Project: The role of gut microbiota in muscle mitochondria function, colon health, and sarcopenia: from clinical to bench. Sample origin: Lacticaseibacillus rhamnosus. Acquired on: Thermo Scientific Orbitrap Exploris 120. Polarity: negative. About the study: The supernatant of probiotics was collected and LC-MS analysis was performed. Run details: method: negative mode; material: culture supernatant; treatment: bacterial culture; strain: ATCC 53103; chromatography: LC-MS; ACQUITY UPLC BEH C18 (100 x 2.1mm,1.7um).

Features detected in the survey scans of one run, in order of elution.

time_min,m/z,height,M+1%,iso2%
4.31,648.3,7.7e4,65,-
4.31,468.2,7.5e4,-,-
4.31,594.2,7.5e4,-,-
4.31,372.1,6.8e4,-,-
4.31,297.2,6.5e4,-,-
4.31,439.7,4.5e4,-,-
4.32,749.4,3.4e5,38,-
4.32,421.2,2.4e5,-,-
4.32,843.3,2.0e5,-,-
4.32,446.2,1.6e5,-,-
4.32,829.3,1.6e5,-,-
4.32,379.1,1.3e5,-,-
4.32,279.0,1.1e5,-,-
4.32,981.4,1.0e5,-,-
4.32,420.2,8.6e4,-,-
4.32,966.0,7.6e4,-,-
4.32,965.4,6.4e4,-,-
4.32,515.2,5.4e4,-,-
4.32,587.2,4.9e4,-,-
4.33,792.3,5.0e5,-,-
4.33,255.2,5.0e5,-,-
4.33,248.0,4.8e5,-,-
4.33,346.1,3.1e5,-,-
4.33,734.3,2.9e5,31,21
4.33,270.2,1.9e5,-,-
4.33,389.1,1.7e5,-,-
4.33,249.0,1.6e5,-,-
4.33,630.2,1.3e5,-,-
4.34,780.4,1.3e6,-,-
4.34,430.2,1.1e6,-,-
4.34,259.0,4.8e5,-,-
4.34,618.3,4.6e5,-,-
4.34,841.4,3.9e5,42,-
4.34,542.3,2.9e5,-,-
4.34,539.7,2.6e5,-,-
4.34,553.7,2.0e5,-,-
4.35,75.0,3.0e5,-,-
4.35,840.9,2.4e5,-,-
4.35,337.0,2.3e5,-,-
4.36,597.0,9.9e5,-,-
4.36,155.0,6.5e5,-,-
4.36,274.0,6.1e5,-,-
4.36,229.0,4.0e5,-,-
4.36,219.0,3.6e5,-,-
4.36,870.4,3.0e5,-,-
4.37,503.0,9.0e5,-,-
4.37,601.0,3.0e5,-,-
4.37,474.2,2.7e5,-,-
4.39,359.2,1.2e6,-,-
4.39,317.1,6.4e5,-,-
4.39,412.9,5.7e5,-,-
4.39,311.0,5.4e5,-,-
4.39,470.9,5.4e5,-,-
4.40,202.1,8.1e5,-,-
4.40,627.3,7.0e5,-,-
4.40,283.3,4.3e5,-,-
4.40,511.7,3.0e5,-,-
4.40,767.4,2.4e5,76,-
4.41,475.7,1.5e6,-,-
4.41,476.2,7.9e5,-,-
4.41,470.7,3.0e5,-,-
4.42,292.9,5.7e5,-,-
4.42,158.9,4.0e5,-,-
4.42,953.5,3.0e5,-,-
4.42,314.9,2.9e5,-,-
4.42,680.3,2.5e5,-,-
4.43,633.8,5.3e5,-,-
4.43,687.3,2.6e5,-,-
4.43,634.3,2.5e5,-,-
4.44,730.8,9.1e5,32,-
4.44,547.2,8.0e5,-,-
4.44,731.3,7.4e5,-,-
4.44,174.9,7.0e5,-,-
4.44,331.2,4.3e5,-,-
4.44,304.1,3.7e5,-,-
4.44,628.1,2.4e5,-,-
4.45,335.2,1.3e6,-,-
4.45,637.3,1.0e6,23,-
4.45,938.4,5.8e5,-,-
4.45,660.8,5.7e5,31,-
4.45,637.8,5.4e5,-,-
4.45,788.9,5.4e5,-,-
4.45,245.1,4.3e5,-,-
4.45,661.3,4.1e5,-,-
4.45,341.1,3.8e5,-,-
4.45,937.9,3.6e5,-,-
4.45,364.2,3.0e5,-,-
4.45,521.2,2.6e5,-,-
4.45,592.3,2.3e5,-,-
4.45,327.2,1.4e5,-,-
4.46,433.1,3.8e5,-,-
4.46,746.3,2.0e5,-,-
4.47,375.1,6.7e5,-,-
4.47,161.0,6.1e5,-,-
4.47,837.4,5.5e5,-,-
4.47,836.9,5.0e5,56,-
4.47,703.8,2.5e5,-,-
4.47,680.8,2.1e5,-,-
4.47,420.2,2.0e5,-,-
4.47,98.0,1.7e5,-,-
4.47,801.3,1.5e5,-,-
4.49,357.0,1.0e6,-,-
4.49,600.3,4.7e5,-,-
4.49,488.2,2.9e5,-,-
4.49,552.3,2.3e5,-,-
4.49,513.2,2.2e5,-,-
4.49,551.3,2.1e5,-,-
4.50,548.8,9.9e5,17,-
4.50,255.2,5.5e5,-,-
4.50,626.3,4.3e5,-,-
4.51,519.7,6.8e5,-,-
4.51,844.9,6.1e5,46,-
4.51,549.3,5.0e5,-,-
4.51,845.4,4.1e5,-,-
4.51,811.3,3.7e5,-,-
4.51,559.7,3.7e5,-,-
4.51,560.2,2.7e5,-,-
4.51,336.1,2.6e5,-,-
4.51,436.2,2.2e5,-,-
4.51,394.2,2.2e5,-,-
4.51,478.6,1.8e5,-,-
4.51,451.1,1.4e5,-,-
4.52,586.3,6.7e5,-,-
4.52,572.3,5.0e5,-,-
4.52,616.3,3.4e5,-,-
4.52,797.4,2.9e5,-,-
4.52,742.3,2.1e5,-,-
4.52,685.8,1.4e5,-,-
4.53,547.8,8.8e5,-,-
4.53,548.3,4.5e5,-,-
4.53,281.2,1.9e5,-,-
4.53,345.2,1.8e5,-,-
4.54,492.2,2.3e5,-,-
4.54,625.3,2.3e5,-,-
4.54,242.1,2.2e5,-,-
4.54,508.9,2.1e5,-,-
4.55,215.0,1.5e6,-,-
4.55,505.0,1.3e6,-,-
4.55,757.8,1.1e6,26,-
4.55,158.0,1.1e6,-,-
4.55,445.0,1.1e6,-,-
4.55,172.0,1.0e6,-,-
4.55,230.0,1.0e6,-,-
4.55,666.8,9.9e5,-,-
4.55,194.0,8.2e5,-,-
4.55,758.3,7.2e5,-,-
4.55,429.0,7.2e5,36,-
4.55,430.9,5.3e5,-,-
4.55,300.0,5.2e5,-,-
4.55,171.0,5.0e5,-,-
4.55,222.5,4.5e5,-,-
4.55,624.8,4.2e5,41,-
4.55,426.5,3.9e5,-,-
4.55,542.9,3.4e5,-,-
4.55,294.0,3.2e5,-,-
4.55,337.0,3.0e5,-,-
4.55,626.9,2.8e5,-,-
4.55,151.0,2.6e5,-,-
4.55,540.3,2.3e5,-,-
4.55,274.0,2.2e5,-,-
4.55,460.9,1.7e5,-,-
4.55,115.0,1.7e5,-,-
4.55,526.9,7.8e4,-,-
4.56,179.0,7.7e5,-,-
4.56,229.5,6.1e5,-,-
4.56,255.2,5.8e5,20,-
4.56,418.0,4.3e5,-,-
4.56,263.0,3.1e5,-,-
4.56,716.3,2.4e5,-,-
4.56,1019.9,2.3e5,-,-
4.56,262.0,2.1e5,-,-
4.56,1067.0,1.8e5,-,-
4.56,629.8,1.6e5,-,-
4.56,524.3,1.0e5,-,-
4.56,601.8,1.0e5,-,-
4.57,474.2,5.0e5,-,-
4.57,843.9,4.4e5,-,-
4.57,843.4,3.5e5,59,-
4.57,978.8,3.4e5,-,-
4.57,74.0,3.4e5,-,-
4.57,422.1,3.0e5,-,-
4.57,550.2,2.2e5,-,-
4.57,690.8,1.6e5,-,-
4.57,459.9,1.1e5,-,-
4.57,691.3,1.1e5,-,-
4.59,667.3,1.2e6,21,-
4.59,781.4,4.7e5,49,-
4.59,626.3,3.4e5,-,-
4.59,556.7,2.4e5,-,-
4.59,815.4,1.6e5,-,-
4.59,429.2,1.5e5,-,-
4.59,557.3,1.1e5,-,-
4.59,887.4,1.0e5,-,-
4.59,606.3,8.0e4,-,-
4.60,667.8,8.0e5,-,-
4.60,255.2,5.1e5,-,-
4.60,850.4,3.0e5,-,-
4.60,467.0,2.4e5,-,-
4.60,487.2,2.4e5,-,-
4.60,589.3,2.2e5,-,-
